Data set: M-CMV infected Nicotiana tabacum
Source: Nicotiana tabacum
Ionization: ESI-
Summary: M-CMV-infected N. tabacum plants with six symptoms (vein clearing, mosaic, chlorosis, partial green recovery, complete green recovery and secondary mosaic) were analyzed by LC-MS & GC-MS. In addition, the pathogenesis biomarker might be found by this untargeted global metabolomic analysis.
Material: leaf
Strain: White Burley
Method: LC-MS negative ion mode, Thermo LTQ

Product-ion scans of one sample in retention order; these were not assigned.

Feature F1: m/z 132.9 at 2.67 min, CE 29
132.8 (rel. 100), 114.8 (rel. 3)

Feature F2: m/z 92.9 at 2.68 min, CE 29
92.7 (rel. 100), 73.9 (rel. 1), 72.9 (rel. 1), 62.0 (rel. 1)

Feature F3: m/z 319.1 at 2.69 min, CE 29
137.8 (rel. 100), 184.1 (rel. 75), 181.9 (rel. 36), 274.9 (rel. 8), 301.0 (rel. 7), 182.9 (rel. 7), 257.0 (rel. 6), 247.1 (rel. 3), 122.8 (rel. 2)

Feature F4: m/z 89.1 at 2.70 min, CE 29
88.8 (rel. 100), 74.9 (rel. 1), 75.9 (rel. 1), 70.9 (rel. 1)

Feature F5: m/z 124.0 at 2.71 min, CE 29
61.8 (rel. 100), 79.7 (rel. 60), 124.0 (rel. 29), 79.1 (rel. 13), 104.9 (rel. 10), 61.2 (rel. 9), 91.8 (rel. 4), 104.0 (rel. 3), 80.7 (rel. 2)

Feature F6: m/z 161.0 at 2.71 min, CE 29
116.7 (rel. 100), 130.8 (rel. 26), 132.8 (rel. 21), 160.9 (rel. 14), 112.9 (rel. 14), 72.9 (rel. 13), 142.8 (rel. 11), 100.9 (rel. 10), 96.8 (rel. 8), 88.7 (rel. 8)

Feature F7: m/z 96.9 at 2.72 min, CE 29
96.7 (rel. 100), 52.7 (rel. 3)

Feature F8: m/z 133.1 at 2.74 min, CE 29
132.9 (rel. 100), 114.7 (rel. 2), 88.9 (rel. 1)

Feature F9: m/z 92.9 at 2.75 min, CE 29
92.8 (rel. 100), 60.9 (rel. 1)

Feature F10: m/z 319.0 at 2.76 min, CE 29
138.0 (rel. 100), 184.0 (rel. 76), 181.9 (rel. 34), 182.9 (rel. 12), 275.0 (rel. 10), 301.1 (rel. 9), 257.2 (rel. 6), 122.9 (rel. 3), 139.0 (rel. 2), 140.0 (rel. 2)

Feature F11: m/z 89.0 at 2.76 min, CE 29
88.8 (rel. 100), 70.9 (rel. 1)

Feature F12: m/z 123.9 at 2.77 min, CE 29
61.6 (rel. 100), 79.8 (rel. 60), 123.8 (rel. 32), 79.2 (rel. 23), 105.0 (rel. 7), 104.1 (rel. 5), 91.9 (rel. 2), 59.9 (rel. 2)
